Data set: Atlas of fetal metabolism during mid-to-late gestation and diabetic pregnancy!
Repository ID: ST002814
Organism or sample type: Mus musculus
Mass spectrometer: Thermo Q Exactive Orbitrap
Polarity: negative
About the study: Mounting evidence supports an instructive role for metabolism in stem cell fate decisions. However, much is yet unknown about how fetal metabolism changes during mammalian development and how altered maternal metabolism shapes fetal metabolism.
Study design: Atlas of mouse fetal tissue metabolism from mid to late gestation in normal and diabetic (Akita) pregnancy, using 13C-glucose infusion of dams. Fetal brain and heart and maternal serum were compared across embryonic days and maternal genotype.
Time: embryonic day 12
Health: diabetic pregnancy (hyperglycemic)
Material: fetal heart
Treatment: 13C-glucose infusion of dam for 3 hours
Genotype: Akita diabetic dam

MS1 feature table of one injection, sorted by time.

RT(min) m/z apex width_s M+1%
8.58 188.0914 1.4e4 272 -
8.58 158.0805 1.4e4 575 -
8.63 351.0458 1.1e5 16 -
8.63 769.0719 7.4e4 16 -
8.63 373.0275 6.3e4 16 -
8.63 150.0382 5.5e4 22 -
8.63 140.0028 3.2e4 26 -
8.63 448.0021 2.9e4 13 -
8.63 115.0487 2.9e4 28 -
8.63 193.0262 1.9e4 25 -
8.63 185.0267 1.9e4 45 -
8.68 239.0330 1.5e5 19 -
8.68 233.0765 7.2e4 25 -
8.68 492.0642 4.9e4 13 -
8.68 323.0760 4.5e4 26 -
8.68 139.9896 3.9e4 19 -
8.68 464.0452 3.2e4 16 -
8.68 354.0187 2.5e4 25 -
8.68 332.0370 2.2e4 16 -
8.68 182.9408 2.1e4 19 -
8.68 182.9982 2.1e4 25 -
8.68 429.0295 1.8e4 16 -
8.68 127.0384 1.5e4 403 -
8.68 157.0127 1.4e4 13 -
8.74 122.0230 1.2e5 47 -
8.74 182.9369 1.1e5 60 -
8.74 136.9897 1.1e5 19 -
8.74 140.0280 8.9e4 29 -
8.74 140.0158 7.3e4 23 -
8.74 539.1466 6.4e4 19 -
8.74 219.9766 6.2e4 22 -
8.74 120.0186 6.0e4 19 -
8.74 260.0876 5.2e4 29 -
8.74 182.9291 5.0e4 22 -
8.74 464.0941 3.8e4 19 -
8.74 350.0478 3.4e4 29 -
8.74 253.0489 3.3e4 29 -
8.74 179.9960 3.3e4 22 -
8.74 294.0817 3.2e4 19 -
8.74 241.9588 3.0e4 26 -
8.74 140.0202 2.9e4 13 -
8.74 172.0236 2.8e4 42 -
8.74 276.0821 2.3e4 16 -
8.74 167.9955 2.1e4 19 -
8.74 589.0203 2.1e4 19 -
8.74 110.0231 1.8e4 594 -
8.74 567.0380 1.7e4 16 -
8.74 123.9004 1.6e4 55 -
8.74 163.0749 1.5e4 459 -
8.74 297.1515 1.3e4 22 -
8.74 495.0372 1.3e4 13 -
8.74 330.9981 1.0e4 26 -
8.79 422.0481 1.9e5 19 -
8.79 585.0487 1.1e5 16 -
8.79 340.9957 8.3e4 23 -
8.79 563.0660 8.1e4 19 -
8.79 704.0847 7.5e4 13 -
8.79 726.0672 5.7e4 16 -
8.79 141.0072 4.4e4 23 -
8.79 318.9851 4.2e4 23 -
8.79 845.1038 3.9e4 13 -
8.79 201.0503 3.1e4 19 -
8.79 302.9992 2.6e4 23 -
8.79 164.0335 2.6e4 16 -
8.79 748.0493 2.5e4 13 -
8.79 303.0930 2.4e4 13 -
8.79 459.9934 2.4e4 13 -
8.79 123.0183 2.3e4 23 -
8.79 179.0083 2.1e4 16 -
8.84 347.0380 1.4e5 19 22
8.84 219.0607 1.4e5 19 -
8.84 102.0261 1.2e5 19 -
8.84 217.9875 1.1e5 29 -
8.84 466.0118 1.0e5 19 -
8.84 223.9926 9.1e4 29 -
8.84 160.0233 9.1e4 19 -
8.84 148.0226 9.0e4 19 -
8.84 324.9931 8.7e4 23 -
8.84 266.0869 8.0e4 23 -
8.84 208.0234 7.1e4 16 -
8.84 195.9678 7.1e4 29 -
8.84 295.0793 7.1e4 26 -
8.84 103.0295 5.1e4 19 -
8.84 492.1160 5.1e4 23 -
8.84 139.9906 5.0e4 23 -
8.84 318.9762 4.8e4 19 -
8.84 607.0315 4.7e4 19 -
8.84 177.0390 4.5e4 32 -
8.84 263.9408 4.4e4 26 -
8.84 407.1053 4.1e4 16 -
8.84 182.8979 3.9e4 22 -
8.84 295.9650 3.6e4 23 -
8.84 149.0259 3.5e4 13 -
8.84 622.0655 3.3e4 23 -
8.84 232.0202 3.3e4 23 -
8.84 179.9900 3.3e4 26 -
8.84 167.0084 2.9e4 19 -
8.84 140.0178 2.7e4 19 -
8.84 488.0564 2.6e4 13 -
8.84 447.0933 2.4e4 23 -
